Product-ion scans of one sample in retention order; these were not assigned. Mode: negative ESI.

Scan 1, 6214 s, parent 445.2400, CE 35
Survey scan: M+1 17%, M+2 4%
ms2 <- data.frame(mz = c(130.134, 185.139, 207.252, 223.165, 241.288, 325.199, 329.388, 331.396, 340.103, 353.332, 382.446, 388.405, 389.404, 396.382, 401.445, 407.439, 408.271, 409.504, 417.400, 426.677, 427.437, 430.325),
  i = c(70, 49, 61, 84, 46, 73, 101, 71, 54, 402, 106, 238, 227, 67, 999, 391, 101, 336, 76, 357, 252, 82))

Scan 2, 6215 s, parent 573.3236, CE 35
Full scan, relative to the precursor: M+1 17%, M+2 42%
ms2 <- data.frame(mz = c(519.457, 529.540, 536.500, 555.568),
  i = c(999, 13, 13, 22))

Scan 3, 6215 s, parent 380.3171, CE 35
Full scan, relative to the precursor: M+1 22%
ms2 <- data.frame(mz = c(115.925, 246.087, 299.117, 306.983, 317.702, 321.331, 336.403, 337.247, 338.339, 344.123, 352.143, 360.220, 362.105, 363.186),
  i = c(999, 18, 11, 12, 25, 17, 672, 34, 23, 16, 45, 20, 62, 28))

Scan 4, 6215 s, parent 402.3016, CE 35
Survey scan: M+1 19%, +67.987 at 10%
ms2 <- data.frame(mz = c(146.980, 164.010, 266.224, 299.357, 324.384, 358.329, 368.302, 383.810),
  i = c(223, 999, 139, 19, 616, 60, 346, 13))

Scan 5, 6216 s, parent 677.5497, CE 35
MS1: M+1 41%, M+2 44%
ms2 <- data.frame(mz = c(428.888, 503.682, 517.730, 541.307, 613.015, 615.482, 617.187, 618.014, 619.477, 633.622, 640.958, 641.559, 659.454, 660.064),
  i = c(100, 284, 205, 133, 104, 208, 400, 250, 377, 520, 155, 62, 999, 64))

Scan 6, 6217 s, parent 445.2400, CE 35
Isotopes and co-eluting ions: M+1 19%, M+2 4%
ms2 <- data.frame(mz = c(213.007, 255.259, 258.857, 263.329, 353.282, 355.317, 357.427, 373.209, 383.460, 390.372, 391.266, 399.382, 400.301, 401.415, 407.280, 408.386, 409.450, 413.498, 416.346, 417.503, 426.238, 427.357),
  i = c(80, 98, 103, 83, 230, 103, 105, 79, 103, 98, 175, 166, 368, 999, 488, 109, 254, 97, 206, 187, 194, 527))

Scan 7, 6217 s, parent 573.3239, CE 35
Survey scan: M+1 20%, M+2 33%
ms2 <- data.frame(mz = c(519.484, 529.496, 536.488, 537.359, 555.536),
  i = c(999, 13, 11, 18, 21))

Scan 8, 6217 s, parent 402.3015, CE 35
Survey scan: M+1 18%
ms2 <- data.frame(mz = c(146.926, 163.971, 254.252, 266.325, 324.329, 357.413, 368.388, 384.074),
  i = c(255, 999, 215, 116, 284, 20, 63, 39))

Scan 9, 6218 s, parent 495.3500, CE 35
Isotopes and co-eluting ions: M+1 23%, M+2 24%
ms2 <- data.frame(mz = c(242.876, 246.163, 358.218, 359.185, 369.272, 405.192, 415.368, 423.324, 430.951, 431.825, 433.467, 435.490, 449.108, 451.425, 457.234, 458.123, 459.302, 460.165, 461.527, 476.405, 477.399, 479.963),
  i = c(81, 83, 695, 616, 97, 103, 133, 79, 76, 107, 214, 82, 128, 313, 999, 442, 431, 106, 77, 191, 994, 260))

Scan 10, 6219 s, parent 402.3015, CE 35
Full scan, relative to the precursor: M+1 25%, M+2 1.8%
ms2 <- data.frame(mz = c(146.904, 163.976, 254.230, 266.292, 324.358, 358.348, 366.441, 368.361, 383.726, 384.365),
  i = c(270, 999, 190, 123, 181, 83, 14, 68, 14, 12))

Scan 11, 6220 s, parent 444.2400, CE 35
ms2 <- data.frame(mz = c(129.880, 178.978, 259.276, 309.781, 317.786, 337.298, 340.259, 349.310, 370.174, 372.728, 381.302, 385.200, 387.400, 389.426, 400.490, 401.357, 407.405, 408.396, 415.875, 416.957, 426.318, 427.383),
  i = c(168, 202, 128, 109, 92, 343, 91, 123, 131, 91, 200, 119, 999, 121, 197, 270, 622, 372, 91, 126, 146, 404))

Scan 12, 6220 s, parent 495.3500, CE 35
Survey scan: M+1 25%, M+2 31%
ms2 <- data.frame(mz = c(242.991, 245.248, 246.265, 247.227, 248.095, 358.243, 359.359, 416.268, 423.460, 431.106, 437.381, 450.678, 451.321, 457.241, 458.240, 459.287, 460.199, 476.390, 477.429, 478.478, 479.170, 480.508),
  i = c(161, 101, 152, 80, 243, 471, 344, 83, 107, 169, 89, 124, 216, 332, 245, 486, 100, 355, 999, 275, 111, 91))

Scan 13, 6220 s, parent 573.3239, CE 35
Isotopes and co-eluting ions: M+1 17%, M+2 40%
ms2 <- data.frame(mz = c(327.113, 489.407, 501.259, 517.512, 519.479, 520.489, 521.478, 531.310, 538.790, 539.418, 556.623, 557.601),
  i = c(12, 14, 19, 19, 999, 766, 546, 30, 21, 21, 19, 56))

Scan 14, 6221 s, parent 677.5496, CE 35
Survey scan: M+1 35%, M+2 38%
ms2 <- data.frame(mz = c(292.298, 323.169, 395.967, 501.794, 504.260, 547.513, 550.251, 563.775, 569.513, 615.746, 616.806, 632.121, 633.275, 633.989, 634.589, 635.495, 640.652, 642.683, 655.455, 659.584, 660.570, 661.403),
  i = c(73, 70, 101, 75, 275, 150, 189, 118, 240, 259, 191, 73, 444, 94, 109, 178, 228, 130, 111, 999, 305, 184))

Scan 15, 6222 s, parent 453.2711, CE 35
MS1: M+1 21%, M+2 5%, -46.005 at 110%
ms2 <- data.frame(mz = c(200.903, 407.350, 435.011),
  i = c(14, 999, 60))

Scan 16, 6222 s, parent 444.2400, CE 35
ms2 <- data.frame(mz = c(203.225, 237.179, 255.203, 279.258, 289.115, 301.080, 328.308, 339.235, 353.190, 354.388, 383.755, 385.434, 386.265, 387.418, 388.383, 399.399, 407.320, 408.431, 415.218, 425.464, 426.736, 437.225),
  i = c(165, 127, 115, 146, 137, 100, 161, 330, 346, 144, 189, 117, 259, 999, 368, 210, 679, 499, 210, 457, 123, 220))

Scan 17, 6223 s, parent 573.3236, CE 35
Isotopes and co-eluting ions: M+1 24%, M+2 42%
ms2 <- data.frame(mz = c(519.484, 520.553, 529.574, 555.561, 556.469),
  i = c(999, 582, 12, 39, 12))

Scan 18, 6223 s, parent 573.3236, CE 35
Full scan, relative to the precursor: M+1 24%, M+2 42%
ms2 <- data.frame(mz = c(447.529, 503.348, 519.471, 520.469, 521.521, 529.154, 530.524, 531.521, 539.370, 556.305, 557.291),
  i = c(15, 11, 926, 999, 655, 10, 19, 27, 46, 22, 40))

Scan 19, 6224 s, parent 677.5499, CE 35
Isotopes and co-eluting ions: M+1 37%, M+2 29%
ms2 <- data.frame(mz = c(393.382, 424.289, 441.468, 498.373, 502.437, 508.758, 510.420, 519.371, 552.356, 577.565, 616.462, 617.377, 618.621, 624.404, 631.927, 632.809, 634.901, 641.827, 642.732, 659.692, 660.703, 661.824),
  i = c(71, 175, 137, 102, 96, 88, 173, 124, 64, 64, 78, 75, 109, 270, 158, 110, 186, 310, 95, 999, 406, 208))

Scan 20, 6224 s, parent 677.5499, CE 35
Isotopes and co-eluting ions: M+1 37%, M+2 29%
ms2 <- data.frame(mz = c(213.130, 237.075, 247.255, 333.365, 527.562, 561.694, 567.569, 575.484, 585.482, 605.158, 613.270, 616.767, 617.740, 625.354, 633.501, 634.532, 635.792, 641.258, 643.310, 660.647, 661.603, 663.314),
  i = c(90, 97, 154, 77, 96, 76, 115, 204, 98, 123, 86, 92, 380, 388, 88, 162, 120, 117, 372, 218, 999, 154))

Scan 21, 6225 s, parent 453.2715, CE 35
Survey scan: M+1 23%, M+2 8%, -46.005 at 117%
ms2 <- data.frame(mz = c(200.940, 407.307, 435.127),
  i = c(14, 999, 63))

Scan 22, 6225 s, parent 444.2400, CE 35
ms2 <- data.frame(mz = c(179.132, 211.084, 256.803, 282.017, 326.036, 339.719, 354.353, 355.419, 360.389, 372.337, 373.286, 387.353, 388.257, 389.293, 397.289, 399.461, 406.304, 407.448, 408.345, 415.366, 417.172, 425.427),
  i = c(100, 53, 52, 53, 86, 76, 130, 76, 54, 46, 54, 999, 409, 160, 45, 440, 78, 212, 392, 249, 91, 415))

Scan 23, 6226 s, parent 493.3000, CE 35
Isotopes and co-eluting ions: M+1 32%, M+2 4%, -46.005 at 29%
ms2 <- data.frame(mz = c(175.116, 177.093, 219.265, 233.121, 245.224, 247.178, 248.146, 339.353, 357.272, 383.408, 425.297, 433.738, 448.524, 449.490, 450.502, 455.196, 456.256, 457.229, 458.151, 475.374, 476.385, 477.450),
  i = c(20, 30, 44, 22, 617, 999, 37, 14, 699, 31, 15, 18, 19, 104, 24, 85, 210, 156, 52, 263, 96, 17))

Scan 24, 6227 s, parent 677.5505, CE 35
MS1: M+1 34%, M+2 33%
ms2 <- data.frame(mz = c(301.124, 377.412, 381.134, 427.500, 503.564, 535.735, 569.601, 601.826, 605.669, 615.694, 616.829, 617.511, 619.503, 620.534, 621.358, 625.437, 633.694, 643.401, 644.296, 659.271, 660.814, 661.637),
  i = c(190, 111, 115, 112, 135, 174, 159, 113, 114, 112, 334, 123, 249, 150, 147, 410, 215, 480, 108, 161, 530, 999))

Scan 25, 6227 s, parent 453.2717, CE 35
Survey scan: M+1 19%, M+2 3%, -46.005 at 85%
ms2 <- data.frame(mz = c(200.928, 363.222, 407.336, 409.426, 417.267, 435.324, 439.219),
  i = c(20, 11, 999, 12, 11, 29, 16))

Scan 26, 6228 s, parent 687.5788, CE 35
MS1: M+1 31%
ms2 <- data.frame(mz = c(406.416, 442.494, 559.470, 631.236, 641.642, 643.612, 649.319, 651.482, 669.540),
  i = c(11, 12, 10, 12, 999, 14, 28, 120, 13))

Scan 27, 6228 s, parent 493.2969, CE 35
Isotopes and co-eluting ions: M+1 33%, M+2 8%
ms2 <- data.frame(mz = c(175.084, 219.167, 233.230, 245.164, 246.155, 247.167, 248.167, 355.344, 357.261, 382.392, 423.323, 435.506, 449.440, 450.494, 455.153, 456.276, 457.285, 458.308, 475.285, 476.364, 477.504),
  i = c(11, 15, 19, 363, 40, 584, 34, 11, 999, 18, 17, 18, 40, 13, 73, 53, 140, 51, 195, 66, 13))

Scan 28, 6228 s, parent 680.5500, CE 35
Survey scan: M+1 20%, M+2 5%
ms2 <- data.frame(mz = c(247.044, 331.112, 332.061, 340.193, 410.329, 432.355, 498.553, 504.502, 505.430, 508.603, 570.346, 605.488, 617.830, 620.748, 621.850, 626.625, 636.750, 642.262, 644.314, 661.753, 662.669, 663.671),
  i = c(140, 116, 315, 159, 132, 186, 189, 133, 171, 133, 200, 149, 327, 537, 198, 268, 129, 260, 221, 999, 924, 170))

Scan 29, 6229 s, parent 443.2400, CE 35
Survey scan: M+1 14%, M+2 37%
ms2 <- data.frame(mz = c(162.918, 191.146, 311.338, 335.221, 337.330, 341.176, 342.835, 353.410, 371.293, 375.247, 380.799, 387.402, 389.346, 391.274, 397.255, 399.469, 407.339, 409.440, 415.327, 424.327, 425.312, 441.406),
  i = c(96, 111, 241, 197, 253, 134, 107, 598, 264, 103, 98, 684, 341, 111, 136, 487, 999, 125, 109, 233, 336, 113))

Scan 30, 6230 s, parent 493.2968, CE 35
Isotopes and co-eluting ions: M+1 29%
ms2 <- data.frame(mz = c(245.234, 246.253, 247.132, 248.234, 356.190, 357.326, 383.426, 449.392, 455.197, 456.223, 457.220, 458.165, 475.398, 476.441),
  i = c(226, 17, 340, 13, 31, 999, 11, 23, 31, 30, 82, 25, 119, 34))

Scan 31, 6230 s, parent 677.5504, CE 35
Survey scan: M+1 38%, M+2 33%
ms2 <- data.frame(mz = c(195.067, 396.992, 408.289, 431.149, 482.456, 509.472, 536.793, 601.510, 605.858, 607.467, 611.663, 612.401, 617.003, 617.730, 619.360, 621.125, 625.326, 633.412, 641.222, 643.401, 660.932, 661.756),
  i = c(199, 201, 161, 280, 245, 247, 214, 392, 227, 139, 327, 156, 360, 221, 143, 305, 159, 523, 287, 469, 534, 999))

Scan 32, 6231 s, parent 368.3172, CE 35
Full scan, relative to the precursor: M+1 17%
ms2 <- data.frame(mz = c(130.043, 310.932, 340.911, 350.340, 351.174, 353.222),
  i = c(999, 13, 15, 32, 12, 13))

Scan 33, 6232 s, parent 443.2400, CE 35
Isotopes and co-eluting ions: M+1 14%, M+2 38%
ms2 <- data.frame(mz = c(191.058, 225.285, 293.062, 329.072, 335.111, 337.263, 353.363, 371.329, 374.953, 384.804, 387.406, 388.755, 389.473, 398.285, 399.286, 405.367, 406.674, 415.327, 417.134, 424.333, 425.464, 428.215),
  i = c(72, 80, 85, 71, 163, 273, 521, 142, 89, 345, 999, 450, 208, 353, 673, 90, 204, 250, 78, 237, 248, 156))

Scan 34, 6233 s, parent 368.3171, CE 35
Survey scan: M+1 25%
ms2 <- data.frame(mz = c(129.943, 300.151, 324.382, 341.330, 349.661, 350.286, 352.310),
  i = c(999, 15, 273, 19, 15, 89, 17))

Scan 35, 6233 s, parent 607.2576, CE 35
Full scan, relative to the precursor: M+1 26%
ms2 <- data.frame(mz = c(355.335, 430.500, 459.283, 475.379, 487.325, 503.261, 513.373, 519.312, 531.436, 533.204, 534.048, 545.573, 547.388, 548.999, 553.478, 561.509, 563.245, 570.440, 571.346, 575.242, 579.480, 589.618),
  i = c(18, 53, 19, 20, 456, 25, 22, 92, 614, 30, 21, 89, 19, 52, 40, 25, 278, 20, 28, 999, 28, 115))

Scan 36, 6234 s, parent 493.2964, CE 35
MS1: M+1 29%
ms2 <- data.frame(mz = c(245.245, 246.267, 247.145, 248.268, 357.241, 358.236, 449.468, 450.381, 456.245, 458.344, 475.358, 476.394, 477.447),
  i = c(65, 23, 105, 55, 999, 764, 16, 16, 77, 28, 36, 57, 43))

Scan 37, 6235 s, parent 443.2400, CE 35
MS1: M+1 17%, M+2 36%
ms2 <- data.frame(mz = c(223.206, 277.184, 293.243, 295.227, 316.395, 322.386, 323.292, 337.241, 353.279, 355.303, 369.431, 375.190, 382.361, 383.269, 385.080, 387.471, 388.777, 398.277, 399.406, 407.326, 424.480, 425.373),
  i = c(75, 94, 80, 69, 146, 94, 95, 134, 401, 130, 80, 100, 68, 168, 76, 999, 171, 133, 729, 413, 397, 371))

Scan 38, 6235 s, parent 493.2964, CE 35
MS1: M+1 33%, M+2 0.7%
ms2 <- data.frame(mz = c(245.222, 247.169, 248.185, 357.228, 358.219, 456.243, 458.295, 475.336, 476.367),
  i = c(28, 63, 15, 999, 318, 22, 16, 24, 11))

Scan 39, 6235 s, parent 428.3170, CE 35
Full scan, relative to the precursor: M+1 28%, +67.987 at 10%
ms2 <- data.frame(mz = c(147.027, 164.105, 292.352, 368.301, 371.190, 384.247, 394.408, 409.339, 410.271, 411.186),
  i = c(170, 999, 130, 27, 33, 109, 23, 21, 22, 20))

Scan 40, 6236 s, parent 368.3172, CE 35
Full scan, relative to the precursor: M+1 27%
ms2 <- data.frame(mz = c(130.012, 299.226, 300.259, 323.304, 350.383),
  i = c(999, 11, 16, 15, 35))

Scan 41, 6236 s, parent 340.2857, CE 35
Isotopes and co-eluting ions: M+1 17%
ms2 <- data.frame(mz = c(131.013, 132.072, 183.077, 184.055, 184.990, 212.989, 214.201, 242.036, 246.147, 256.218, 267.317, 269.305, 271.262, 272.130, 285.904, 294.270, 299.046, 311.901, 322.255, 323.273, 324.334, 325.251),
  i = c(38, 52, 98, 70, 135, 65, 69, 62, 44, 78, 58, 37, 35, 120, 24, 45, 86, 71, 999, 479, 100, 56))

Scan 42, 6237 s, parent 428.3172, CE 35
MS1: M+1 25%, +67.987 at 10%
ms2 <- data.frame(mz = c(146.978, 163.996, 280.270, 292.319, 350.419, 368.388, 371.273, 383.430, 384.401, 385.403, 394.408, 410.414),
  i = c(258, 999, 131, 181, 25, 30, 13, 37, 119, 10, 16, 26))

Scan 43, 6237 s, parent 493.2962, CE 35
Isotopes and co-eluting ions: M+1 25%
ms2 <- data.frame(mz = c(245.187, 247.151, 248.207, 357.223, 358.196, 456.409, 458.125, 475.421, 476.405, 477.382),
  i = c(15, 41, 25, 999, 645, 23, 14, 16, 22, 13))

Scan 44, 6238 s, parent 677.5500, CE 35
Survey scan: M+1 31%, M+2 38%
ms2 <- data.frame(mz = c(295.221, 362.343, 427.432, 465.447, 489.411, 525.807, 529.348, 541.593, 593.285, 599.895, 603.404, 615.615, 617.554, 619.010, 631.374, 632.998, 633.715, 639.529, 641.287, 649.589, 659.661, 660.513),
  i = c(55, 48, 111, 54, 89, 62, 63, 60, 257, 47, 76, 406, 147, 85, 396, 426, 999, 60, 238, 97, 886, 92))

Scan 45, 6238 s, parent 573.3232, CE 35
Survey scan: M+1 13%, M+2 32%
ms2 <- data.frame(mz = c(399.473, 519.433, 529.206, 537.372, 554.598, 555.524),
  i = c(12, 999, 12, 14, 11, 31))

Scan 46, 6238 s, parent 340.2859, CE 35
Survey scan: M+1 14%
ms2 <- data.frame(mz = c(128.050, 155.915, 183.124, 184.046, 184.945, 197.108, 211.841, 213.104, 271.288, 282.117, 284.253, 289.301, 295.249, 296.298, 297.142, 298.300, 303.732, 321.375, 322.284, 323.214, 323.997, 324.977),
  i = c(16, 25, 95, 61, 24, 21, 64, 86, 12, 32, 13, 28, 75, 999, 71, 20, 27, 600, 586, 44, 31, 60))

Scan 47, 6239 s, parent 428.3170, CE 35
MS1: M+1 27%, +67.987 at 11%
ms2 <- data.frame(mz = c(147.075, 163.987, 280.352, 292.358, 369.421, 371.169, 383.411, 409.500),
  i = c(215, 999, 109, 169, 19, 12, 50, 24))

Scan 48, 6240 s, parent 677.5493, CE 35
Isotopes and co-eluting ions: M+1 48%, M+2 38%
ms2 <- data.frame(mz = c(309.379, 315.311, 359.091, 383.427, 395.297, 541.493, 546.605, 565.266, 589.584, 593.370, 613.499, 615.831, 617.208, 623.416, 631.249, 631.853, 632.868, 633.625, 634.649, 641.815, 659.037, 659.801),
  i = c(113, 87, 82, 79, 145, 83, 99, 130, 187, 90, 131, 523, 164, 465, 304, 274, 127, 999, 93, 166, 227, 732))

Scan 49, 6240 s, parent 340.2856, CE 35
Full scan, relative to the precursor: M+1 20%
ms2 <- data.frame(mz = c(145.093, 183.059, 213.052, 226.130, 245.113, 246.095, 254.913, 261.835, 268.337, 270.236, 275.942, 278.162, 281.110, 285.998, 296.285, 303.671, 306.143, 312.148, 321.334, 322.277, 323.323, 324.288),
  i = c(57, 88, 89, 18, 33, 57, 24, 58, 60, 22, 25, 17, 30, 17, 999, 43, 26, 78, 237, 445, 28, 33))

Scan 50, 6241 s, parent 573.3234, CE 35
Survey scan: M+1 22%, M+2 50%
ms2 <- data.frame(mz = c(519.471, 555.314),
  i = c(999, 30))

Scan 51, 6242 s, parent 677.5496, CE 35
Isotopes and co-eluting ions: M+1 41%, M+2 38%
ms2 <- data.frame(mz = c(299.262, 309.204, 342.996, 353.341, 407.430, 565.439, 573.350, 589.369, 595.772, 605.525, 615.756, 617.600, 618.659, 619.493, 623.410, 633.656, 639.486, 641.318, 645.453, 647.643, 659.651, 660.579),
  i = c(77, 154, 90, 263, 72, 189, 85, 113, 75, 99, 516, 228, 144, 102, 114, 999, 176, 267, 93, 116, 657, 169))

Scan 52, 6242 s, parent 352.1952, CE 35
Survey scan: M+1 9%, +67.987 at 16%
ms2 <- data.frame(mz = c(308.265),
  i = c(999))

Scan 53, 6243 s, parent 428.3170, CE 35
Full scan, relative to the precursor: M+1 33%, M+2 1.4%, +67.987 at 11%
ms2 <- data.frame(mz = c(146.930, 148.053, 164.032, 165.072, 280.279, 281.341, 292.309, 293.300, 339.230, 341.306, 371.266, 384.459, 385.474, 411.136),
  i = c(206, 13, 999, 66, 104, 22, 127, 30, 12, 16, 11, 60, 31, 37))

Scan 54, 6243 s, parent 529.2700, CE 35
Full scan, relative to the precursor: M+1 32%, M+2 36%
ms2 <- data.frame(mz = c(428.309, 441.239, 469.554, 475.164, 483.207, 484.499, 485.433, 491.368, 493.445, 501.398, 510.199, 511.352, 513.872, 514.672, 515.346),
  i = c(12, 10, 24, 13, 12, 16, 19, 12, 999, 12, 14, 75, 12, 13, 19))

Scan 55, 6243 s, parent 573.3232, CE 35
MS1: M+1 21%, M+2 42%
ms2 <- data.frame(mz = c(519.398, 537.352, 555.498),
  i = c(999, 11, 24))

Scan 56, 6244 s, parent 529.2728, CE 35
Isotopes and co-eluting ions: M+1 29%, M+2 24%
ms2 <- data.frame(mz = c(428.433, 465.309, 485.537, 493.338, 510.433, 511.397, 515.195),
  i = c(12, 13, 15, 999, 14, 41, 20))

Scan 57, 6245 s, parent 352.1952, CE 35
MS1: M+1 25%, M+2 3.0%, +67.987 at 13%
ms2 <- data.frame(mz = c(308.363),
  i = c(999))

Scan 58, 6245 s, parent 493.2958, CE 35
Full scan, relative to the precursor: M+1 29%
ms2 <- data.frame(mz = c(247.045, 248.124, 249.202, 357.225, 358.223, 359.241, 477.432),
  i = c(36, 34, 12, 408, 999, 429, 26))

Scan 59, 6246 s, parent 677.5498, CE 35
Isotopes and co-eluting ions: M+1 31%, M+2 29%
ms2 <- data.frame(mz = c(295.111, 309.305, 354.236, 395.467, 509.231, 515.376, 521.687, 578.258, 589.697, 594.199, 596.496, 615.624, 616.716, 617.936, 618.540, 632.086, 632.725, 634.456, 642.180, 659.832, 660.810, 663.037),
  i = c(53, 276, 165, 67, 46, 122, 51, 56, 67, 48, 127, 292, 199, 72, 176, 135, 47, 999, 92, 568, 133, 50))

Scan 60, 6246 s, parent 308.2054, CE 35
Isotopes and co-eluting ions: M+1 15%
ms2 <- data.frame(mz = c(106.004, 124.850, 125.937, 138.120, 138.960, 140.181, 223.081, 232.130, 233.153, 235.235, 239.139, 239.946, 249.286, 252.284, 253.237, 257.315, 266.321, 267.258, 274.244, 280.001, 281.235, 289.109),
  i = c(60, 214, 149, 43, 338, 50, 51, 91, 70, 312, 999, 92, 43, 61, 89, 66, 265, 112, 210, 121, 86, 130))

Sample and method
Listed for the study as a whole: food metagenome, blank sample
Mass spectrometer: LTQ-FT (Thermo Fisher Scientific)
Run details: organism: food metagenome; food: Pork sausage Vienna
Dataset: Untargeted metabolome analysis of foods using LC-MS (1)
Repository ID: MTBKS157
